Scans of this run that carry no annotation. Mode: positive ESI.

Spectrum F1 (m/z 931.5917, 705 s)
* 931.5853/62%
* 928.3488/17%
* 639.4180/19%
* 458.7642/18%
* 427.2326/20%
* 263.1425/16%
* 259.1700/29%
* 257.1518/17%
* 241.9742/16%
* 237.1113/16%
* 220.1792/38%
* 219.1761/100%
* 203.1441/19%
* 163.0414/16%

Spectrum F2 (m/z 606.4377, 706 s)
* 606.4408/100%
* 547.3808/11%
* 440.9370/13%
* 435.3206/12%
* 337.1877/10%
* 322.1656/14%
* 277.1638/12%
* 271.1172/12%
* 235.1340/16%
* 235.1003/11%
* 198.1276/10%
* 146.9993/10%
* 145.1001/11%
* 90.9765/14%

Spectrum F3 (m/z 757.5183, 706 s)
* 757.5150/100%
* 755.5367/30%
* 723.4734/23%
* 701.5745/19%
* 675.5449/19%
* 547.6441/20%
* 489.8257/19%
* 361.2397/22%
* 345.9778/22%
* 314.0486/26%
* 273.0728/22%
* 268.1911/18%
* 236.1759/22%
* 173.0629/22%

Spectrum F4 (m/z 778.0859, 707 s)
* 736.0359/39%
* 693.9947/100%
* 561.9643/25%
* 561.3768/14%
* 541.9645/18%
* 429.9521/19%
* 371.1051/27%
* 353.9703/15%
* 286.0114/15%
* 273.0611/17%
* 267.9462/14%
* 225.9317/14%
* 194.0686/16%
* 184.0734/33%

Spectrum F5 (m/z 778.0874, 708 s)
* 778.0782/35%
* 764.5710/11%
* 736.0394/57%
* 694.9755/14%
* 693.9919/100%
* 638.0630/8%
* 561.9800/8%
* 479.1112/8%
* 385.2843/9%
* 243.9446/13%
* 220.7938/9%
* 143.0029/8%
* 137.1359/8%
* 109.0745/8%

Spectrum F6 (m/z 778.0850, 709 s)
* 737.0309/11%
* 736.0399/58%
* 695.0009/13%
* 693.9877/100%
* 561.9622/10%
* 506.1491/9%
* 449.9574/14%
* 441.2162/8%
* 256.9098/9%
* 249.9019/10%
* 236.9620/8%
* 225.9292/10%
* 184.0733/42%
* 159.9653/10%

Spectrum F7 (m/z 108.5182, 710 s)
* 106.0159/96%
* 105.0130/18%
* 97.0100/100%
* 87.0027/36%

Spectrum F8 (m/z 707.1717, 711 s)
* 707.1683/100%
* 703.5605/24%
* 692.5926/19%
* 664.0715/37%
* 622.0311/47%
* 563.7381/21%
* 363.0353/21%
* 267.1438/20%
* 241.9462/20%
* 194.0977/21%
* 186.8871/21%
* 185.0726/20%
* 175.1398/16%
* 148.0638/17%

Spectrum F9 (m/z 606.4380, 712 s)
* 606.4384/100%
* 604.3429/10%
* 603.4771/11%
* 587.1293/10%
* 559.1768/10%
* 526.2078/11%
* 434.2893/14%
* 323.1633/26%
* 322.1666/36%
* 276.1589/22%
* 262.1440/12%
* 231.0606/10%
* 230.1514/13%
* 109.0975/9%

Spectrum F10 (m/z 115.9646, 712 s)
* 115.9649/100%
* 92.9513/21%

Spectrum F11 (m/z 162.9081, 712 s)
* 147.9817/85%
* 146.0725/70%
* 145.0744/30%
* 144.9566/65%
* 144.0774/46%
* 143.9559/72%
* 124.0901/80%
* 123.0788/61%
* 117.9434/100%
* 116.9674/87%

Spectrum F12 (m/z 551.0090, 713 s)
* 537.9894/30%
* 537.0020/100%
* 533.4564/15%
* 529.9940/13%
* 529.4846/21%
* 527.9915/46%
* 518.9935/17%
* 510.9822/14%
* 384.7427/17%
* 292.9229/13%
* 237.9433/14%
* 167.9326/13%
* 117.9572/18%
* 109.1030/14%

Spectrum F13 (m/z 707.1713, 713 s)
* 707.1715/100%
* 704.7174/16%
* 691.6038/28%
* 622.0170/14%
* 588.9417/11%
* 580.9921/11%
* 579.9806/59%
* 299.0963/11%
* 283.8531/12%
* 261.1852/11%
* 226.0458/13%
* 223.0621/22%
* 184.0750/35%
* 87.0456/11%

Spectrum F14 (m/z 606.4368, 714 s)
* 606.4382/100%
* 555.4824/8%
* 546.4211/12%
* 487.2791/12%
* 434.2892/25%
* 332.8725/8%
* 323.1561/7%
* 322.1628/97%
* 303.8974/9%
* 284.8128/7%
* 276.1573/30%
* 173.1342/9%
* 163.0795/8%
* 162.9055/14%

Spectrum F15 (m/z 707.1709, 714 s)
* 707.1685/100%
* 691.6090/16%
* 579.9805/69%
* 534.6359/16%
* 528.4893/16%
* 483.3505/16%
* 371.1185/18%
* 367.9504/16%
* 318.7759/18%
* 309.1359/16%
* 299.0827/21%
* 263.0389/17%
* 178.9954/16%
* 162.9045/22%

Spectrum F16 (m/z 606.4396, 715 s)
* 606.4386/100%
* 586.4959/10%
* 529.4968/9%
* 434.2957/13%
* 397.1663/9%
* 323.1735/13%
* 322.1660/69%
* 304.1522/17%
* 276.1563/13%
* 245.1164/9%
* 216.1422/12%
* 192.0686/16%
* 173.1345/9%
* 169.0372/11%

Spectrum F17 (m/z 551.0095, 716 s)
* 539.4973/27%
* 537.0013/100%
* 534.4868/16%
* 528.9951/18%
* 528.5026/12%
* 527.9901/56%
* 523.1841/14%
* 515.4647/12%
* 509.9784/13%
* 497.9694/18%
* 411.9156/14%
* 383.0856/14%
* 227.0229/13%
* 216.8854/20%

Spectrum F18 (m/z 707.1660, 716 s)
* 707.1652/100%
* 693.6143/12%
* 664.0540/15%
* 622.0286/11%
* 579.9788/32%
* 342.7710/12%
* 251.0671/10%
* 241.9120/14%
* 224.0668/15%
* 208.0315/11%
* 190.9021/13%
* 184.0781/10%
* 173.0421/9%
* 124.9984/11%

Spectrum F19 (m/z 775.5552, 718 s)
* 772.5596/15%
* 737.5094/15%
* 736.0436/77%
* 693.9962/100%
* 680.4778/19%
* 505.3279/22%
* 449.9694/18%
* 447.2972/22%
* 273.0974/15%
* 215.1347/17%
* 184.0744/23%
* 175.1390/17%
* 164.9579/21%
* 117.0902/25%

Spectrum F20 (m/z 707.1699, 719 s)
* 707.1690/100%
* 691.5700/5%
* 664.0725/7%
* 622.0330/5%
* 579.9816/14%
* 506.3203/4%
* 447.1252/4%
* 412.9751/4%
* 373.1002/9%
* 372.1008/4%
* 357.0710/8%
* 299.0627/6%
* 268.9796/5%
* 184.0831/5%

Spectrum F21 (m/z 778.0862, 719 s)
* 778.0873/34%
* 737.0400/13%
* 736.0332/66%
* 695.0106/18%
* 693.9934/100%
* 631.4299/12%
* 563.3826/19%
* 449.9597/12%
* 342.7807/14%
* 299.0653/12%
* 297.9282/13%
* 246.9221/12%
* 244.1653/13%
* 186.1190/17%

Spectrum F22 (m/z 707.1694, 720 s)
* 707.1662/100%
* 579.9782/3%
* 447.1168/2%
* 374.0966/3%
* 373.0993/3%
* 372.1004/3%
* 371.1012/3%
* 357.0756/2%
* 355.0716/3%
* 287.0134/2%
* 268.9969/3%
* 223.0649/3%
* 184.0731/2%
* 149.0421/3%

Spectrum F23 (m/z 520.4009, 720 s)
* 520.4000/100%
* 352.9826/9%
* 349.3155/8%
* 344.7691/10%
* 299.0721/10%
* 297.1510/8%
* 296.1416/17%
* 284.8928/9%
* 278.1357/13%
* 253.1076/8%
* 250.1462/27%
* 209.1187/11%
* 149.0476/7%
* 99.0453/7%

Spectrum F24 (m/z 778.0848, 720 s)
* 778.0772/18%
* 737.0323/13%
* 736.0447/32%
* 694.9954/19%
* 694.0024/100%
* 541.9670/11%
* 449.9581/12%
* 389.2574/11%
* 309.1557/14%
* 273.1891/13%
* 244.1716/25%
* 243.9452/14%
* 215.1444/13%
* 184.0752/14%

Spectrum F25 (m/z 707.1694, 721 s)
* 707.1698/100%
* 691.6022/2%
* 579.9804/2%
* 448.1160/3%
* 447.1131/1%
* 373.0957/3%
* 372.1044/1%
* 371.0988/1%
* 361.0238/2%
* 356.0752/1%
* 299.0629/2%
* 297.0862/2%
* 286.0076/1%
* 223.0635/2%

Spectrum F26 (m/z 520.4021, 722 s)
* 520.4008/100%
* 517.4444/9%
* 335.2247/7%
* 296.1449/7%
* 262.2769/7%
* 250.1439/31%
* 232.1338/10%
* 212.0198/7%
* 189.1262/9%
* 188.1063/7%
* 180.9160/7%
* 163.1109/8%
* 149.0984/8%
* 101.0029/6%

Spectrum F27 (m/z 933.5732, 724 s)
* 765.3782/48%
* 731.4122/31%
* 710.3187/31%
* 709.3179/41%
* 654.2673/22%
* 653.2595/23%
* 543.2636/29%
* 527.3046/27%
* 415.1782/27%
* 377.2048/25%
* 321.1346/43%
* 205.1212/24%
* 163.1115/100%
* 149.0594/38%

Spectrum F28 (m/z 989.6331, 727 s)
* 759.9689/21%
* 713.0628/21%
* 615.8266/25%
* 561.4986/22%
* 439.1581/25%
* 377.1993/25%
* 260.1659/22%
* 259.1702/100%
* 259.1465/20%
* 203.1388/26%
* 188.0361/20%
* 184.8901/24%
* 151.1085/20%
* 147.0509/20%

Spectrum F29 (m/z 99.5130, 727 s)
* 98.0067/90%
* 97.0486/5%
* 97.0091/100%
* 96.9454/14%
* 91.0101/13%
* 89.0015/18%
* 88.0043/75%
* 83.0846/14%
* 83.0565/17%
* 83.0259/15%
* 82.0641/15%
* 79.9973/13%
* 79.9179/12%
* 79.0001/14%

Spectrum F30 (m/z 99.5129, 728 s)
* 98.0077/15%
* 97.0104/100%
* 96.9861/5%
* 93.0024/7%
* 91.0073/8%
* 88.0028/16%
* 84.9956/7%
* 78.9991/26%

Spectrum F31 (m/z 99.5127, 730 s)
* 98.0085/19%
* 97.0098/100%
* 89.0012/11%
* 88.0051/95%
* 82.0667/13%
* 79.0011/9%

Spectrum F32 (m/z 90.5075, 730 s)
* 89.0045/100%
* 88.0033/44%
* 87.0030/43%

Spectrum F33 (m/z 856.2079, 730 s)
* 856.2092/100%
* 809.9808/16%
* 684.5828/14%
* 629.3766/13%
* 514.1028/13%
* 417.2704/16%
* 323.1570/19%
* 317.0088/15%
* 217.0895/15%
* 184.8899/17%
* 184.0731/27%
* 169.0856/13%
* 123.0389/15%
* 101.0718/12%

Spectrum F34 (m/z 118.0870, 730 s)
* 118.0870/100%
* 76.9334/10%

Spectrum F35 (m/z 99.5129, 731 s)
* 98.0083/18%
* 97.0105/65%
* 89.0002/15%
* 88.0042/100%
* 79.0009/22%

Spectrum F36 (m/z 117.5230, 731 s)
* 114.9606/17%
* 100.0414/21%
* 93.9464/20%
* 77.9418/13%
* 77.0059/22%
* 76.9322/100%
* 75.9493/14%
* 75.9371/22%

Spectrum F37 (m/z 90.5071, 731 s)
* 89.0011/25%
* 88.5032/22%
* 88.0057/100%
* 83.9944/19%

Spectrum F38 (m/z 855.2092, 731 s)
* 855.2111/100%
* 851.5812/19%
* 851.0550/35%
* 810.0081/64%
* 809.0189/57%
* 691.4057/19%
* 637.3242/25%
* 257.1105/18%
* 253.0677/19%
* 227.1582/21%
* 226.9996/20%
* 184.8887/20%
* 184.0725/34%
* 133.0647/20%

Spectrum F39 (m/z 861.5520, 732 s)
* 859.1918/23%
* 858.1970/25%
* 732.4185/18%
* 693.3668/39%
* 638.3059/26%
* 637.3088/39%
* 528.3085/22%
* 527.3009/54%
* 472.2404/24%
* 471.2386/83%
* 415.1760/56%
* 219.1747/24%
* 163.1112/100%
* 149.0585/20%

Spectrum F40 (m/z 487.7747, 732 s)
* 487.7684/80%
* 485.2492/18%
* 485.1227/18%
* 479.7714/24%
* 455.3670/17%
* 361.2004/17%
* 323.0887/14%
* 267.2021/14%
* 259.1693/40%
* 219.1747/100%
* 204.1435/21%
* 185.1327/17%
* 123.9511/14%
* 97.0545/17%

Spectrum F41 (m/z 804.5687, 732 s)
* 675.3424/30%
* 638.2986/27%
* 637.2896/16%
* 581.2382/16%
* 527.2987/50%
* 471.2390/26%
* 415.1732/41%
* 390.2600/17%
* 389.2535/14%
* 302.2138/14%
* 215.1505/18%
* 186.1275/14%
* 184.0740/100%
* 163.1122/47%

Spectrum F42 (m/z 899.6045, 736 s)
* 899.5968/29%
* 897.5861/14%
* 731.5320/19%
* 426.3422/15%
* 311.1534/19%
* 278.1299/15%
* 260.1732/17%
* 259.1693/17%
* 259.1205/14%
* 219.1756/100%
* 204.1131/22%
* 203.1070/26%
* 164.9048/14%
* 153.0926/14%

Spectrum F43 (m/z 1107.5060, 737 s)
* 940.6003/74%
* 939.6058/95%
* 938.5789/50%
* 937.5756/100%
* 937.5123/22%
* 809.5710/20%
* 599.3596/23%
* 540.3762/20%
* 446.3729/21%
* 299.0597/22%
* 284.8254/31%
* 260.1681/22%
* 219.1744/31%
* 203.1430/22%

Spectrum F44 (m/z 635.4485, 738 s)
* 635.4523/100%
* 633.4376/90%
* 633.1635/16%
* 523.3290/25%
* 507.7155/15%
* 497.7236/14%
* 465.0029/15%
* 285.0467/14%
* 284.8152/15%
* 261.8077/18%
* 242.0571/13%
* 197.0798/15%
* 95.0834/16%
* 93.0657/14%

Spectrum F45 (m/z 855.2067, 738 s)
* 855.2078/100%
* 810.0102/15%
* 809.0497/10%
* 808.9972/18%
* 373.0998/11%
* 356.0715/9%
* 355.0704/12%
* 300.0617/13%
* 268.9998/11%
* 260.1737/14%
* 259.1729/64%
* 203.1057/13%
* 184.0740/24%
* 107.0460/10%

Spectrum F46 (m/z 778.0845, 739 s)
* 778.0741/27%
* 736.0278/59%
* 696.9803/19%
* 695.0023/29%
* 693.9941/100%
* 561.9684/26%
* 541.9672/14%
* 429.9532/20%
* 371.0988/15%
* 366.1887/14%
* 185.0789/12%
* 184.8904/20%
* 184.0763/68%
* 160.0374/13%

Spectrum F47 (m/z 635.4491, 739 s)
* 635.4514/100%
* 633.4357/39%
* 633.1559/25%
* 575.9768/20%
* 563.1498/13%
* 499.9192/14%
* 484.7102/14%
* 474.2798/13%
* 466.2068/14%
* 410.7325/14%
* 267.1227/14%
* 239.0368/18%
* 190.9046/15%
* 151.0458/15%

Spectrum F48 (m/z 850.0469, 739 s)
* 850.0516/23%
* 809.0005/15%
* 808.0007/100%
* 675.9897/5%
* 371.0949/7%
* 355.0727/5%
* 245.9379/5%

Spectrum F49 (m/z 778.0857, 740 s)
* 778.0881/12%
* 736.0397/47%
* 694.9716/16%
* 693.9869/100%
* 561.9633/9%
* 446.1220/10%
* 439.1962/9%
* 345.9850/8%
* 225.0465/12%
* 184.0737/54%
* 158.0397/8%
* 146.9838/14%
* 115.0778/9%
* 80.9482/10%

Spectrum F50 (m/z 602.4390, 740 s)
* 602.4437/100%
* 600.4082/12%
* 424.7365/12%
* 421.1966/12%
* 409.0186/11%
* 275.8140/12%
* 270.1335/14%
* 252.9309/12%
* 235.1327/17%
* 229.0022/20%
* 190.9106/15%
* 158.1243/12%
* 113.0232/13%
* 111.1168/13%

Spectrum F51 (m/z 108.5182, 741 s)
* 106.0145/54%
* 104.1430/18%
* 100.0130/69%
* 98.0147/74%
* 97.0086/100%
* 88.0051/62%
* 81.0417/54%
* 79.0008/95%

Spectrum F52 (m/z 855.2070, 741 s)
* 855.2065/100%
* 809.0051/16%
* 445.1161/10%
* 373.0854/6%
* 371.1090/6%
* 360.0277/5%
* 358.0674/7%
* 357.0793/5%
* 356.0721/14%
* 355.0697/14%
* 301.0647/10%
* 299.0592/15%
* 285.0091/7%
* 184.0755/31%

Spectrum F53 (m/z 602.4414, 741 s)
* 602.4367/100%
* 599.4547/8%
* 585.2344/10%
* 393.3651/8%
* 381.2359/11%
* 352.8087/8%
* 339.1283/8%
* 323.0377/8%
* 291.1963/8%
* 270.9428/11%
* 235.8969/8%
* 219.9038/8%
* 215.9630/8%
* 112.1095/8%

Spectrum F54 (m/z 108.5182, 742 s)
* 100.0096/53%
* 88.0046/100%
* 79.9966/53%
* 75.9439/45%

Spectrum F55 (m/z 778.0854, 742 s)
* 775.5999/7%
* 736.0334/27%
* 694.9921/13%
* 693.9896/100%
* 371.0983/9%
* 355.0696/7%
* 342.7718/8%
* 284.8172/7%
* 281.0508/12%
* 243.9397/8%
* 212.0234/6%
* 184.0730/68%
* 124.9987/7%
* 124.0878/7%

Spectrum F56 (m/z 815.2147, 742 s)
* 505.1105/11%
* 503.1212/12%
* 429.0901/17%
* 359.0356/13%
* 357.0660/22%
* 356.0692/14%
* 355.0676/100%
* 300.0633/17%
* 299.0649/28%
* 285.0158/21%
* 281.0475/12%
* 239.0951/45%
* 225.0506/14%
* 167.0572/11%

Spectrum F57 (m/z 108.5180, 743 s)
* 106.9410/76%
* 106.0130/100%
* 101.0090/58%
* 98.0124/80%
* 97.0120/47%
* 94.0680/78%

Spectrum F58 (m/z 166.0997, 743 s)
* 166.0983/100%
* 151.0904/11%
* 149.0888/12%
* 149.0235/4%
* 148.0855/33%
* 136.9814/8%
* 125.0885/9%
* 125.0684/18%
* 124.0879/44%
* 124.0509/9%
* 115.9585/10%
* 107.0579/5%
* 83.0622/8%
* 80.9079/6%

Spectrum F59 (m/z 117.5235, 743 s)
* 94.9444/100%
* 76.9345/66%

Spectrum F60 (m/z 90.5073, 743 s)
* 89.0036/19%
* 88.0045/100%
* 84.9439/23%
* 79.5000/31%

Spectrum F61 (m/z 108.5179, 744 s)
* 98.0089/100%
* 97.0096/76%
* 88.0029/88%
* 86.1234/39%
* 80.9399/63%
* 76.9449/65%

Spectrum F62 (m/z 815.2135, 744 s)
* 503.1003/13%
* 429.0857/19%
* 359.0258/19%
* 357.0734/18%
* 356.0704/28%
* 355.0699/100%
* 299.0649/83%
* 285.0092/36%
* 281.0501/20%
* 266.9998/29%
* 239.0970/42%
* 225.0433/19%
* 223.0836/21%
* 221.0870/29%

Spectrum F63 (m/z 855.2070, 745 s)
* 855.2059/100%
* 852.0604/4%
* 808.9996/8%
* 808.0018/4%
* 447.1246/7%
* 445.1248/5%
* 373.1002/6%
* 372.1066/7%
* 371.1087/8%
* 357.0607/5%
* 355.0697/8%
* 300.0628/5%
* 298.0881/5%
* 225.0471/4%

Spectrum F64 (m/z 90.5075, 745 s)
* 88.0044/100%
* 84.9935/22%
* 79.0000/54%

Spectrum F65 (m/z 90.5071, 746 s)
* 88.0049/92%
* 84.9455/36%
* 78.9967/100%

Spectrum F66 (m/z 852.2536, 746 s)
* 850.0479/24%
* 809.0052/20%
* 808.0009/100%
* 675.9829/6%
* 371.1027/6%
* 355.0712/7%

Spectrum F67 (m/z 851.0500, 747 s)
* 809.9983/6%
* 809.0092/20%
* 808.0005/100%
* 807.9296/5%
* 675.9797/11%
* 445.1174/4%
* 371.0994/11%
* 357.0749/4%
* 355.0686/5%
* 299.0702/5%
* 297.9324/5%
* 285.0100/5%
* 245.9351/5%
* 175.9886/5%

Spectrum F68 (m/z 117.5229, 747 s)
* 112.9585/30%
* 76.9337/100%

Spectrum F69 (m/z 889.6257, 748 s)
* 843.9860/6%
* 777.4916/5%
* 763.4539/5%
* 629.8347/5%
* 549.4040/5%
* 497.3781/5%
* 355.0791/6%
* 353.1756/5%
* 259.1653/7%
* 239.0730/5%
* 234.1931/13%
* 233.1920/100%
* 190.9016/7%
* 177.1300/13%

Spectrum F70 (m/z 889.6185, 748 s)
* 844.9900/4%
* 777.5076/6%
* 721.4282/5%
* 429.0933/6%
* 299.0605/7%
* 299.0374/4%
* 234.1926/18%
* 233.1909/100%
* 233.0260/4%
* 225.0435/8%
* 217.1560/7%
* 177.1306/20%

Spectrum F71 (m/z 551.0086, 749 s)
* 537.9890/49%
* 537.4963/34%
* 536.9981/83%
* 529.0122/20%
* 528.9799/24%
* 528.4902/53%
* 527.9938/100%
* 527.3829/18%
* 521.8839/21%
* 511.4753/18%
* 480.9914/20%
* 383.0910/24%
* 282.9998/17%
* 216.9190/18%

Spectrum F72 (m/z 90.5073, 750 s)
* 89.0043/69%
* 88.0038/100%
* 84.9464/32%
* 79.9975/21%

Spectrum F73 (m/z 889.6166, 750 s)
* 887.6431/23%
* 861.6344/18%
* 843.9839/69%
* 612.3895/22%
* 431.1046/19%
* 358.8045/19%
* 315.9362/20%
* 299.0649/18%
* 286.8215/20%
* 285.8225/26%
* 233.1882/100%
* 230.1459/17%
* 177.1285/38%
* 147.0613/19%

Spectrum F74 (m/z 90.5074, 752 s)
* 88.0040/100%
* 87.9475/11%
* 78.9986/50%

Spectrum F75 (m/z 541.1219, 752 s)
* 541.1204/100%
* 539.3468/17%
* 538.3533/26%
* 352.7094/7%
* 312.2940/13%
* 301.0660/7%
* 283.2663/11%
* 282.2790/12%
* 190.8983/10%
* 175.0006/8%
* 150.0383/7%
* 140.0670/10%
* 107.0861/7%
* 80.9509/7%

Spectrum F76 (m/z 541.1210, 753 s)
* 541.1212/100%
* 539.3277/3%
* 538.3358/3%
* 505.1038/4%
* 503.4316/3%
* 418.0442/3%
* 301.0609/8%
* 299.0623/7%
* 283.0549/3%
* 282.2863/3%
* 256.2672/5%
* 231.0641/3%
* 169.0540/2%
* 149.0453/4%

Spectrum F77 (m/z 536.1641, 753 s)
* 521.1401/16%
* 519.1519/27%
* 503.1103/26%
* 365.0023/17%
* 344.9818/20%
* 301.0583/45%
* 299.0605/100%
* 283.2851/21%
* 283.0291/22%
* 282.2780/61%
* 281.0682/19%
* 239.0953/17%
* 167.0540/29%
* 135.1178/25%

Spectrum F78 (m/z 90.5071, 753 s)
* 88.0047/100%
* 79.7823/13%

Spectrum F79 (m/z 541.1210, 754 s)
* 541.1220/100%
* 539.3456/3%
* 539.1699/2%
* 538.3422/6%
* 538.1641/4%
* 521.1407/4%
* 505.1034/5%
* 361.0245/2%
* 301.0577/2%
* 300.0616/4%
* 299.0574/7%
* 284.2992/2%
* 267.0098/2%
* 149.0560/2%

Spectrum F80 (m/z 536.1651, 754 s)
* 536.1644/22%
* 519.1445/33%
* 504.1068/22%
* 503.1110/55%
* 475.3017/15%
* 341.0239/19%
* 301.0569/18%
* 300.0624/14%
* 299.0623/100%
* 283.0317/17%
* 282.2804/24%
* 281.0519/31%
* 266.9993/18%
* 167.0584/24%

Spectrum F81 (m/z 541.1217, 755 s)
* 541.1229/100%
* 538.3470/10%
* 538.1662/4%
* 521.1467/5%
* 506.0877/3%
* 371.8926/3%
* 338.2435/3%
* 311.2897/4%
* 301.0583/4%
* 299.0594/3%
* 256.2679/4%
* 223.0717/5%
* 198.0886/3%
* 190.8970/4%

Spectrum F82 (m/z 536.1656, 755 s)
* 536.1661/43%
* 521.1415/26%
* 520.1379/34%
* 519.1322/23%
* 504.1037/24%
* 503.1080/46%
* 415.0403/33%
* 344.9738/25%
* 301.0610/44%
* 300.0642/32%
* 299.0585/100%
* 283.0313/49%
* 281.0522/40%
* 225.0418/25%

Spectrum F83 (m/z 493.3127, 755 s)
* 493.3141/100%
* 485.9944/8%
* 482.4622/11%
* 478.7837/7%
* 456.8470/8%
* 417.2217/8%
* 337.9453/9%
* 283.2306/8%
* 282.8277/7%
* 248.9837/7%
* 223.8658/6%
* 168.0704/8%
* 158.9670/7%
* 156.0296/7%

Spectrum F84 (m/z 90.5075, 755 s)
* 88.0066/91%
* 83.9982/41%
* 79.0536/31%
* 78.9980/100%

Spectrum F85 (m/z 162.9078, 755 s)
* 162.9085/100%
* 148.0833/35%
* 136.0920/40%
* 135.9760/33%
* 134.0291/32%
* 132.9748/45%
* 129.9746/44%
* 126.9672/18%
* 124.0479/41%
* 122.0728/29%
* 121.0755/31%
* 116.9730/41%
* 80.9470/33%

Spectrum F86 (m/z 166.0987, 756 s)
* 166.1001/100%
* 155.9304/7%
* 149.0703/12%
* 149.0519/9%
* 149.0235/9%
* 148.0817/28%
* 126.0761/15%
* 125.0821/20%
* 125.0646/7%
* 124.0864/42%
* 117.9630/9%
* 116.9727/3%
* 112.0521/7%
* 109.0737/9%

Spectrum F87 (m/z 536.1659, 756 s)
* 536.1714/37%
* 519.1454/47%
* 504.1120/29%
* 503.1125/100%
* 415.0338/44%
* 361.0306/26%
* 326.9700/30%
* 301.0580/36%
* 299.0597/74%
* 283.2845/41%
* 282.2800/65%
* 266.0210/28%
* 225.0465/33%
* 149.0410/26%

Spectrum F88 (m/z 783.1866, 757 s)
* 783.1848/94%
* 781.6232/20%
* 781.5331/22%
* 781.1912/100%
* 780.5458/18%
* 694.9946/13%
* 421.7219/13%
* 190.1183/12%
* 184.0746/66%
* 176.0448/12%
* 124.9996/33%
* 124.0926/12%
* 101.0956/12%
* 80.9488/15%

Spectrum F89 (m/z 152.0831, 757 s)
* 152.0831/100%
* 126.0810/6%
* 125.1057/13%
* 124.0852/11%
* 118.9248/9%
* 110.0703/15%
* 94.0414/11%

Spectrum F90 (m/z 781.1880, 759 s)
* 781.1860/100%
* 778.0965/5%
* 737.0336/6%
* 736.0405/11%
* 693.9935/20%
* 446.1202/4%
* 373.1030/6%
* 372.1036/11%
* 371.1056/7%
* 357.0719/4%
* 299.0641/4%
* 225.9313/4%
* 225.0460/4%
* 184.0735/15%

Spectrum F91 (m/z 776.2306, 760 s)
* 736.0361/73%
* 694.9962/43%
* 693.9907/97%
* 503.1097/33%
* 445.1218/78%
* 372.1035/36%
* 371.1007/100%
* 359.0320/38%
* 355.0684/82%
* 299.0652/77%
* 297.0885/40%
* 225.0441/50%
* 223.0632/34%
* 184.0731/41%

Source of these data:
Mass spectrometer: maXis 4G
Run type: blank
Study: Nobel twin study blood plasma
Keywords: blood, serum, twins, NAFLD, Cirrhosis
